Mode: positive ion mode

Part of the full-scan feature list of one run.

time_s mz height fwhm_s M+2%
897 284.920 3.1e1 7 -
897 538.212 1.6e1 6 -
897 597.613 1.5e1 3 -
897 562.533 2.3e1 3 -
897 636.664 2.1e1 6 -
898 244.895 2.0e1 9 -
898 355.348 4.4e1 6 -
898 522.509 2.8e1 13 -
898 313.910 2.0e1 6 -
899 508.271 2.8e1 8 -
899 604.592 2.4e1 5 -
899 140.965 2.0e1 10 -
899 286.915 2.0e1 5 -
899 540.564 1.6e1 8 -
900 335.173 7.0e1 4 -
900 578.566 2.5e1 10 -
900 399.400 2.4e1 5 -
900 616.416 2.4e1 4 -
900 594.611 2.3e1 7 -
900 283.281 2.1e1 6 -
900 304.973 1.6e1 3 -
900 824.557 3.6e1 8 -
900 245.889 3.5e1 14 -
900 830.527 3.1e1 3 -
900 399.408 2.9e1 4 -
900 454.406 2.3e1 4 -
900 269.082 2.0e1 4 -
901 824.573 4.9e1 5 -
901 615.421 4.5e1 3 -
901 614.409 3.8e1 3 -
901 449.274 3.1e1 7 -
901 534.508 2.7e1 8 -
901 548.527 2.6e1 5 -
901 453.789 2.5e1 3 -
901 437.094 2.4e1 4 -
901 554.574 2.4e1 9 -
901 617.420 2.2e1 3 -
901 622.635 2.2e1 8 -
901 498.508 1.9e1 5 -
901 593.597 1.6e1 3 -
901 465.273 5.2e1 7 -
901 376.328 4.3e1 7 -
901 271.095 2.9e1 3 -
901 620.620 2.5e1 5 -
901 552.445 2.3e1 4 -
902 534.426 4.2e1 3 -
902 546.509 2.2e1 7 -
902 512.524 2.1e1 7 -
902 577.547 1.8e1 3 -
902 549.533 1.5e1 8 -
902 377.326 2.0e1 7 -
902 695.490 2.0e1 6 -
903 165.998 3.2e1 6 -
903 454.416 2.7e1 8 -
903 256.920 2.3e1 3 -
903 520.502 2.1e1 6 -
903 774.521 2.0e1 5 -
903 565.561 2.0e1 9 -
903 137.971 1.6e1 10 -
903 167.990 1.5e1 6 -
903 165.993 4.3e1 8 -
903 580.583 3.0e1 13 -
903 550.545 2.7e1 10 -
903 562.547 2.6e1 6 -
903 510.499 2.6e1 6 -
903 566.565 2.6e1 7 -
903 622.627 2.5e1 7 -
903 113.519 1.6e1 6 -
904 485.290 4.5e1 9 -
904 591.572 1.9e1 8 -
904 588.544 1.8e1 6 -
904 508.487 3.1e1 4 -
904 114.019 3.0e1 9 -
905 110.021 4.8e1 59 -
905 508.498 3.4e1 9 -
905 113.968 2.9e1 16 -
905 482.455 2.7e1 6 -
905 494.817 2.4e1 7 -
905 632.614 2.4e1 5 -
905 551.438 5.9e1 7 -
905 385.207 5.7e1 6 -
905 186.986 5.5e1 20 -
905 546.515 2.4e1 5 -
905 470.471 1.6e1 5 -
905 627.354 1.5e1 4 -
906 302.977 2.8e1 3 -
906 241.895 2.5e1 4 -
906 751.457 2.2e1 5 -
906 652.680 2.1e1 7 -
906 610.642 2.0e1 6 -
906 357.302 3.3e1 2 -
906 578.575 3.0e1 4 -
906 241.891 2.8e1 8 -
906 576.547 2.6e1 4 -
906 809.570 2.4e1 2 -
906 615.431 2.3e1 7 -
906 660.638 2.0e1 6 -
906 650.666 1.9e1 8 -
906 773.520 1.8e1 7 -
907 975.582 4.3e1 7 -
907 146.989 2.1e1 4 -
907 286.910 2.1e1 11 -
907 270.286 1.9e1 5 -
907 971.621 1.6e1 5 -
907 314.284 4.8e1 8 -
907 284.917 4.2e1 4 -
907 245.884 3.9e1 11 -
907 664.689 1.6e1 9 -
907 600.558 1.6e1 4 -
907 577.557 1.6e1 5 -
907 639.159 1.5e1 3 -
907 244.896 1.5e1 3 -
908 541.210 5.2e1 3 -
908 146.984 2.8e1 7 -
908 540.555 2.5e1 4 -
908 610.628 2.2e1 5 -
908 537.523 2.0e1 5 -
908 611.463 2.0e1 4 -
908 624.650 1.9e1 3 -
908 141.963 4.3e1 5 -
908 190.006 2.1e1 4 -
908 480.462 1.8e1 4 -
909 223.994 4.8e1 20 -
909 245.888 4.0e1 3 -
909 453.790 2.9e1 5 -
909 662.680 1.7e1 7 -
909 165.995 4.2e1 4 -
909 114.017 3.4e1 7 -
909 618.598 2.4e1 5 -
909 688.686 1.8e1 4 -
909 678.709 1.7e1 3 -
910 550.536 3.5e1 3 -
910 510.508 3.4e1 14 -
910 465.271 3.2e1 2 -
910 524.526 3.1e1 4 -
910 596.603 2.1e1 4 -
910 532.499 2.6e1 4 -
910 302.985 2.3e1 3 -
910 494.479 2.1e1 4 -
910 553.558 1.9e1 9 -
911 100.014 6.1e1 41 -
911 541.217 5.9e1 5 -
911 241.890 2.7e1 8 -
911 313.908 2.0e1 11 -
911 662.666 1.9e1 7 -
911 601.435 1.7e1 4 -
911 975.569 4.4e1 4 -
911 381.218 4.2e1 4 -
911 562.548 4.1e1 6 -
911 592.590 3.0e1 10 -
911 606.604 2.9e1 17 -
911 508.282 2.6e1 5 -
911 574.551 2.1e1 4 -
911 624.644 2.0e1 4 -
912 115.969 5.7e1 37 -
912 538.545 4.0e1 17 -
912 467.290 2.9e1 9 -
912 554.574 2.8e1 9 -
912 117.963 2.3e1 17 -
912 721.521 2.1e1 3 -
912 595.621 1.8e1 6 -
912 510.515 3.5e1 4 -
912 872.526 2.8e1 3 -
912 572.521 2.1e1 6 -
912 866.546 1.8e1 4 -
912 565.556 1.8e1 4 -
913 465.262 2.7e1 3 -
913 485.290 2.4e1 4 -
913 630.613 2.1e1 7 -
913 256.921 2.1e1 6 -
913 623.643 1.8e1 5 -
913 158.968 2.4e1 6 -
913 579.573 2.4e1 6 -
913 677.488 2.1e1 4 -
913 509.491 2.0e1 4 -
914 540.554 3.4e1 6 -
914 672.542 3.4e1 4 -
914 562.534 3.1e1 8 -
914 648.658 2.9e1 4 -
914 100.962 2.5e1 13 -
914 605.580 1.7e1 5 -
914 465.271 2.6e1 5 -
914 586.533 1.8e1 8 -
914 686.654 1.6e1 6 -
914 598.637 1.6e1 4 -
915 580.591 3.6e1 2 -
915 101.012 3.6e1 24 -
915 533.490 2.0e1 4 -
915 145.958 4.5e1 12 -
915 831.537 3.4e1 8 -
915 505.262 2.8e1 3 -
915 662.653 2.7e1 5 -
915 286.906 2.0e1 7 -
915 156.994 2.0e1 8 -
915 789.538 1.8e1 7 -
915 125.975 1.7e1 6 -
916 447.258 2.5e1 8 -
916 609.620 2.2e1 3 -
916 600.422 2.1e1 4 -
916 644.612 2.1e1 5 -
